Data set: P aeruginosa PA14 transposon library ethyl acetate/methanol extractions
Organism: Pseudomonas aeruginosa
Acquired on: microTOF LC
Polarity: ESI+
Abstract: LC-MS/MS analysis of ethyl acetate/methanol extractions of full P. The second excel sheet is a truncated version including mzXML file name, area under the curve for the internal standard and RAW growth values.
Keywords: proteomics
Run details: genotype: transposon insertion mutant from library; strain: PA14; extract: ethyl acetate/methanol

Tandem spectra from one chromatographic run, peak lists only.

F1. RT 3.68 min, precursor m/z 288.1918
| Ion m/z | Height % |
| :--- | :--- |
| 146.059 | 31 |
| 158.059 | 43 |
| 159.066 | 100 |
| 160.076 | 33 |
| 162.058 | 16 |
| 172.075 | 32 |
| 175.058 | 18 |
| 184.076 | 36 |
| 185.090 | 17 |
| 188.062 | 21 |
| 198.093 | 49 |
| 270.186 | 89 |
| 271.188 | 23 |
| 286.180 | 62 |

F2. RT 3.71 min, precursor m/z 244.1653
| Ion m/z | Height % |
| :--- | :--- |
| 157.089 | 7 |
| 158.059 | 14 |
| 159.067 | 100 |
| 160.078 | 9 |
| 161.079 | 11 |
| 172.076 | 53 |
| 173.077 | 7 |
| 175.066 | 15 |
| 177.042 | 7 |
| 184.076 | 45 |
| 185.085 | 18 |
| 186.056 | 14 |
| 198.090 | 11 |
| 242.157 | 19 |

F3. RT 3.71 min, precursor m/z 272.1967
| Ion m/z | Height % |
| :--- | :--- |
| 145.050 | 4 |
| 159.067 | 31 |
| 160.070 | 9 |
| 168.086 | 4 |
| 172.076 | 21 |
| 173.082 | 4 |
| 175.061 | 8 |
| 184.076 | 21 |
| 185.082 | 9 |
| 186.088 | 6 |
| 198.096 | 6 |
| 199.090 | 5 |
| 270.183 | 33 |
| 272.199 | 100 |

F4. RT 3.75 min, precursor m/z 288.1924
| Ion m/z | Height % |
| :--- | :--- |
| 158.058 | 4 |
| 159.068 | 42 |
| 160.072 | 8 |
| 162.054 | 4 |
| 172.075 | 14 |
| 173.081 | 5 |
| 175.063 | 5 |
| 184.075 | 16 |
| 186.090 | 5 |
| 198.091 | 9 |
| 199.100 | 3 |
| 270.186 | 100 |
| 271.186 | 21 |
| 286.179 | 10 |

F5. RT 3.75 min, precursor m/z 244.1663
| Ion m/z | Height % |
| :--- | :--- |
| 131.963 | 3 |
| 146.058 | 3 |
| 158.061 | 4 |
| 159.066 | 26 |
| 160.073 | 6 |
| 172.076 | 8 |
| 175.061 | 9 |
| 183.072 | 3 |
| 184.077 | 7 |
| 185.080 | 11 |
| 186.090 | 7 |
| 200.139 | 3 |
| 242.154 | 6 |
| 244.169 | 100 |

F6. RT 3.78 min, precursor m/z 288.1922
| Ion m/z | Height % |
| :--- | :--- |
| 158.059 | 18 |
| 159.068 | 43 |
| 162.058 | 24 |
| 172.071 | 13 |
| 175.059 | 20 |
| 176.073 | 20 |
| 183.066 | 15 |
| 184.075 | 19 |
| 185.079 | 16 |
| 186.089 | 25 |
| 188.070 | 15 |
| 198.094 | 30 |
| 270.183 | 26 |
| 286.178 | 100 |

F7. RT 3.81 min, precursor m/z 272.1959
| Ion m/z | Height % |
| :--- | :--- |
| 158.060 | 7 |
| 159.069 | 100 |
| 160.071 | 12 |
| 167.071 | 6 |
| 168.085 | 8 |
| 172.077 | 33 |
| 173.082 | 15 |
| 175.063 | 16 |
| 176.068 | 5 |
| 184.076 | 50 |
| 185.081 | 32 |
| 186.091 | 15 |
| 198.095 | 6 |
| 270.184 | 87 |

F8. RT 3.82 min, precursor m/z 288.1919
| Ion m/z | Height % |
| :--- | :--- |
| 158.059 | 20 |
| 159.067 | 65 |
| 162.056 | 80 |
| 172.073 | 19 |
| 175.059 | 23 |
| 176.067 | 26 |
| 184.074 | 41 |
| 186.081 | 25 |
| 188.070 | 20 |
| 198.093 | 58 |
| 202.090 | 20 |
| 212.105 | 19 |
| 270.187 | 45 |
| 286.179 | 100 |

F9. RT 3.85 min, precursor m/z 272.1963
| Ion m/z | Height % |
| :--- | :--- |
| 146.060 | 3 |
| 159.067 | 41 |
| 160.072 | 9 |
| 168.079 | 4 |
| 172.077 | 28 |
| 173.084 | 6 |
| 175.061 | 7 |
| 184.076 | 20 |
| 185.084 | 17 |
| 186.088 | 6 |
| 198.087 | 4 |
| 199.097 | 4 |
| 270.185 | 38 |
| 272.200 | 100 |

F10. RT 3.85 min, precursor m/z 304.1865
| Ion m/z | Height % |
| :--- | :--- |
| 144.061 | 12 |
| 146.060 | 13 |
| 158.065 | 16 |
| 159.066 | 13 |
| 175.063 | 39 |
| 176.067 | 22 |
| 184.080 | 16 |
| 198.075 | 16 |
| 199.087 | 9 |
| 200.073 | 10 |
| 265.803 | 13 |
| 284.172 | 9 |
| 286.180 | 100 |
| 287.191 | 19 |

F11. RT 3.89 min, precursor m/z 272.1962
| Ion m/z | Height % |
| :--- | :--- |
| 158.053 | 8 |
| 159.066 | 100 |
| 160.071 | 10 |
| 168.077 | 7 |
| 172.074 | 59 |
| 173.077 | 9 |
| 175.063 | 6 |
| 184.076 | 69 |
| 185.082 | 18 |
| 186.089 | 21 |
| 187.096 | 7 |
| 198.091 | 12 |
| 200.105 | 8 |
| 270.184 | 97 |

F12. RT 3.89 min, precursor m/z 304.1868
| Ion m/z | Height % |
| :--- | :--- |
| 130.066 | 4 |
| 158.059 | 8 |
| 159.067 | 25 |
| 162.052 | 9 |
| 172.079 | 6 |
| 175.059 | 6 |
| 176.070 | 12 |
| 183.070 | 8 |
| 184.076 | 15 |
| 198.092 | 34 |
| 199.098 | 8 |
| 268.166 | 8 |
| 286.181 | 100 |
| 287.186 | 21 |

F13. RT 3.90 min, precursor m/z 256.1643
| Ion m/z | Height % |
| :--- | :--- |
| 130.070 | 10 |
| 146.059 | 26 |
| 158.057 | 26 |
| 159.065 | 28 |
| 162.050 | 30 |
| 172.074 | 28 |
| 175.063 | 64 |
| 184.071 | 32 |
| 186.059 | 100 |
| 188.071 | 17 |
| 189.075 | 13 |
| 202.076 | 10 |
| 210.077 | 19 |
| 256.168 | 30 |

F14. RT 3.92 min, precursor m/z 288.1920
| Ion m/z | Height % |
| :--- | :--- |
| 158.061 | 11 |
| 159.067 | 100 |
| 160.075 | 28 |
| 162.054 | 14 |
| 172.076 | 22 |
| 175.058 | 25 |
| 176.064 | 20 |
| 184.074 | 46 |
| 185.079 | 28 |
| 186.088 | 23 |
| 188.065 | 29 |
| 198.090 | 34 |
| 270.182 | 19 |
| 286.180 | 70 |

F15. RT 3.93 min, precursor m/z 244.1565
| Ion m/z | Height % |
| :--- | :--- |
| 130.066 | 11 |
| 146.049 | 13 |
| 159.068 | 100 |
| 160.067 | 17 |
| 169.085 | 17 |
| 174.053 | 15 |
| 175.059 | 25 |
| 185.089 | 12 |
| 186.062 | 21 |
| 187.070 | 12 |
| 199.105 | 12 |
| 202.084 | 13 |
| 203.082 | 11 |
| 242.155 | 14 |

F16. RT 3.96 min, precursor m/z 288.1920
| Ion m/z | Height % |
| :--- | :--- |
| 158.058 | 9 |
| 159.066 | 33 |
| 160.072 | 10 |
| 162.054 | 13 |
| 172.075 | 7 |
| 175.062 | 17 |
| 183.066 | 6 |
| 184.073 | 14 |
| 185.082 | 6 |
| 188.069 | 10 |
| 198.088 | 12 |
| 202.084 | 6 |
| 286.178 | 22 |
| 288.196 | 100 |

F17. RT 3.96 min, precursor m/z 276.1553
| Ion m/z | Height % |
| :--- | :--- |
| 146.059 | 14 |
| 147.064 | 13 |
| 148.076 | 8 |
| 158.057 | 8 |
| 159.071 | 15 |
| 172.080 | 7 |
| 175.062 | 100 |
| 176.070 | 13 |
| 178.052 | 7 |
| 188.072 | 7 |
| 189.078 | 10 |
| 202.087 | 13 |
| 230.114 | 6 |
| 274.181 | 70 |

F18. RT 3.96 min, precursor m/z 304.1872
| Ion m/z | Height % |
| :--- | :--- |
| 54.984 | 9 |
| 151.036 | 6 |
| 174.055 | 13 |
| 175.060 | 25 |
| 176.073 | 14 |
| 186.057 | 14 |
| 188.072 | 14 |
| 189.079 | 7 |
| 212.100 | 7 |
| 256.162 | 12 |
| 284.206 | 8 |
| 286.181 | 100 |
| 287.185 | 30 |
| 302.179 | 9 |

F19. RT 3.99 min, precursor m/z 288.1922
| Ion m/z | Height % |
| :--- | :--- |
| 147.065 | 18 |
| 158.060 | 33 |
| 159.068 | 89 |
| 160.067 | 25 |
| 162.054 | 21 |
| 172.074 | 18 |
| 175.061 | 24 |
| 184.074 | 62 |
| 185.080 | 12 |
| 186.086 | 23 |
| 188.069 | 13 |
| 198.093 | 53 |
| 202.090 | 13 |
| 286.179 | 100 |

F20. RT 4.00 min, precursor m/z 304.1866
| Ion m/z | Height % |
| :--- | :--- |
| 146.056 | 22 |
| 147.066 | 16 |
| 159.068 | 46 |
| 162.051 | 12 |
| 175.061 | 50 |
| 176.066 | 23 |
| 186.056 | 28 |
| 187.055 | 14 |
| 188.065 | 15 |
| 201.079 | 23 |
| 214.080 | 17 |
| 286.178 | 100 |
| 287.185 | 37 |
| 302.179 | 45 |

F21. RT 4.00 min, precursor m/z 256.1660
| Ion m/z | Height % |
| :--- | :--- |
| 130.066 | 8 |
| 146.059 | 20 |
| 147.071 | 9 |
| 159.065 | 9 |
| 162.053 | 8 |
| 172.075 | 27 |
| 174.050 | 16 |
| 175.064 | 68 |
| 176.066 | 10 |
| 184.076 | 8 |
| 186.054 | 100 |
| 188.073 | 10 |
| 252.941 | 8 |
| 256.165 | 11 |

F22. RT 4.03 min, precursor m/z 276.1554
| Ion m/z | Height % |
| :--- | :--- |
| 146.061 | 7 |
| 147.065 | 6 |
| 158.059 | 8 |
| 159.067 | 22 |
| 162.059 | 6 |
| 172.075 | 13 |
| 175.062 | 100 |
| 176.067 | 11 |
| 178.046 | 6 |
| 188.072 | 8 |
| 189.077 | 9 |
| 202.086 | 19 |
| 274.180 | 64 |
| 276.159 | 23 |

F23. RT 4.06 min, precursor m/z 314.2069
| Ion m/z | Height % |
| :--- | :--- |
| 140.987 | 9 |
| 146.053 | 9 |
| 159.066 | 33 |
| 172.079 | 14 |
| 182.986 | 9 |
| 183.072 | 15 |
| 197.089 | 11 |
| 210.090 | 16 |
| 226.100 | 9 |
| 228.975 | 9 |
| 272.075 | 11 |
| 296.201 | 100 |
| 297.205 | 13 |
| 314.202 | 28 |

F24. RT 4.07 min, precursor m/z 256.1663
| Ion m/z | Height % |
| :--- | :--- |
| 122.009 | 15 |
| 134.058 | 16 |
| 146.060 | 25 |
| 147.073 | 19 |
| 159.070 | 24 |
| 168.075 | 15 |
| 172.073 | 46 |
| 175.062 | 35 |
| 183.072 | 20 |
| 184.080 | 36 |
| 186.055 | 100 |
| 188.069 | 22 |
| 198.087 | 17 |
| 256.167 | 34 |

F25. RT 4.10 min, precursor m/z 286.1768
| Ion m/z | Height % |
| :--- | :--- |
| 146.060 | 13 |
| 158.060 | 20 |
| 159.067 | 59 |
| 162.053 | 18 |
| 172.074 | 16 |
| 174.054 | 13 |
| 175.060 | 23 |
| 183.068 | 20 |
| 184.075 | 34 |
| 186.064 | 16 |
| 198.092 | 57 |
| 226.120 | 15 |
| 240.136 | 12 |
| 286.179 | 100 |

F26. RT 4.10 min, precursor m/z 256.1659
| Ion m/z | Height % |
| :--- | :--- |
| 147.072 | 9 |
| 159.067 | 100 |
| 160.075 | 9 |
| 172.076 | 28 |
| 175.063 | 47 |
| 184.072 | 23 |
| 185.081 | 12 |
| 186.055 | 76 |
| 188.069 | 19 |
| 189.077 | 11 |
| 198.090 | 17 |
| 200.067 | 17 |
| 201.070 | 14 |
| 224.101 | 9 |

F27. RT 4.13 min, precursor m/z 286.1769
| Ion m/z | Height % |
| :--- | :--- |
| 146.058 | 16 |
| 158.058 | 15 |
| 159.067 | 63 |
| 162.054 | 14 |
| 172.075 | 15 |
| 175.062 | 13 |
| 183.068 | 16 |
| 184.075 | 38 |
| 185.078 | 12 |
| 186.079 | 16 |
| 198.089 | 54 |
| 199.092 | 10 |
| 212.104 | 10 |
| 286.180 | 100 |

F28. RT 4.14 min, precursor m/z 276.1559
| Ion m/z | Height % |
| :--- | :--- |
| 130.064 | 7 |
| 146.057 | 16 |
| 147.071 | 11 |
| 159.066 | 8 |
| 160.063 | 8 |
| 162.046 | 6 |
| 174.057 | 9 |
| 175.062 | 89 |
| 176.066 | 19 |
| 186.077 | 7 |
| 188.065 | 18 |
| 273.203 | 19 |
| 274.183 | 100 |
| 276.160 | 18 |

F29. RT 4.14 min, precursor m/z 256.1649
| Ion m/z | Height % |
| :--- | :--- |
| 119.070 | 6 |
| 146.061 | 14 |
| 147.066 | 22 |
| 159.066 | 28 |
| 162.056 | 7 |
| 168.087 | 5 |
| 174.052 | 5 |
| 175.062 | 100 |
| 184.076 | 31 |
| 185.082 | 29 |
| 186.059 | 31 |
| 187.096 | 7 |
| 188.067 | 14 |
| 202.082 | 7 |

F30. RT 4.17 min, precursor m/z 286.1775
| Ion m/z | Height % |
| :--- | :--- |
| 158.059 | 15 |
| 159.067 | 43 |
| 162.055 | 20 |
| 172.076 | 17 |
| 174.054 | 8 |
| 175.064 | 21 |
| 183.068 | 14 |
| 184.075 | 45 |
| 185.082 | 14 |
| 186.079 | 10 |
| 188.069 | 9 |
| 198.091 | 55 |
| 200.071 | 9 |
| 286.181 | 100 |
